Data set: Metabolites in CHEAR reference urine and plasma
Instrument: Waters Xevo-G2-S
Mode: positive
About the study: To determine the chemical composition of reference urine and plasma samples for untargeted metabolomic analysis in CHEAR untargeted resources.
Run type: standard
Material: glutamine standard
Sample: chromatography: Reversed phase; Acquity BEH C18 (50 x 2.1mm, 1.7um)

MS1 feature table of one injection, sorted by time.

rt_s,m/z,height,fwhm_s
413,158.088,3.8e2,7
415,1111.483,1.4e3,9
415,118.068,1.1e3,7
416,99.011,1.5e3,5
416,270.734,1.1e3,6
416,187.100,1.0e3,4
416,255.937,1.0e3,5
416,238.044,9.8e2,15
416,279.127,7.2e2,7
417,271.625,1.2e3,9
417,143.076,1.2e3,5
417,118.061,1.1e3,9
417,494.026,1.0e3,6
417,86.017,9.9e2,7
417,98.016,8.4e2,4
417,74.016,7.6e2,7
417,271.589,7.4e2,9
417,117.056,6.6e2,8
418,272.869,1.3e3,7
418,102.047,1.0e3,5
418,148.979,7.7e2,12
418,266.953,6.6e2,11
418,256.895,6.4e2,9
418,306.892,6.4e2,17
419,276.037,1.5e3,8
419,154.012,1.4e3,7
419,155.043,1.4e3,8
419,269.719,1.3e3,8
419,256.915,1.0e3,10
419,273.919,8.7e2,14
419,236.069,8.3e2,10
419,172.953,7.7e2,15
420,174.947,1.1e3,17
420,118.081,1.0e3,6
420,264.890,8.2e2,7
420,405.261,7.9e2,6
420,274.282,7.7e2,14
421,142.986,7.1e2,8
424,129.072,1.5e3,7
424,442.265,1.2e3,4
424,296.028,1.2e3,10
424,236.072,8.6e2,21
424,132.036,5.9e2,15
424,261.130,5.4e2,20
425,411.253,1.2e3,8
425,578.249,1.2e3,7
425,373.297,1.2e3,3
425,110.021,9.9e2,13
425,301.077,8.8e2,21
425,269.765,6.4e2,8
426,419.338,1.1e3,11
426,143.980,7.2e2,42
426,168.017,6.2e2,7
426,259.158,5.9e2,9
426,143.958,4.5e2,6
427,140.991,1.1e3,14
427,173.081,1.0e3,7
427,220.039,1.0e3,11
427,132.527,8.6e2,9
427,250.179,6.9e2,7
427,499.101,6.1e2,7
427,146.061,4.6e2,14
428,271.897,9.1e2,6
428,172.959,8.7e2,13
428,217.046,8.5e2,7
428,133.058,7.7e2,6
428,125.968,5.5e2,4
428,270.868,5.3e2,7
428,236.933,5.1e2,11
428,271.855,4.9e2,4
429,129.065,1.3e3,7
429,523.102,1.3e3,7
429,503.134,1.1e3,7
429,502.090,1.1e3,8
429,556.197,9.6e2,10
429,142.981,6.0e2,9
429,261.113,3.5e2,8
430,143.964,7.0e2,6
430,438.118,5.1e2,7
430,231.117,5.1e2,9
430,174.942,4.9e2,7
430,102.011,4.7e2,14
430,282.907,4.6e2,6
431,178.950,5.0e2,12
431,259.142,4.4e2,9
431,113.022,4.0e2,8
432,173.113,1.4e3,16
432,284.328,1.3e3,19
432,174.092,1.0e3,10
432,225.921,1.0e3,23
432,245.132,9.9e2,16
432,323.095,9.5e2,6
432,269.862,9.3e2,9
432,274.274,6.6e2,7
432,195.122,4.1e2,10
432,349.181,3.3e2,7
433,286.909,1.2e3,6
433,99.508,1.1e3,6
433,258.998,9.6e2,9
433,142.992,7.5e2,15
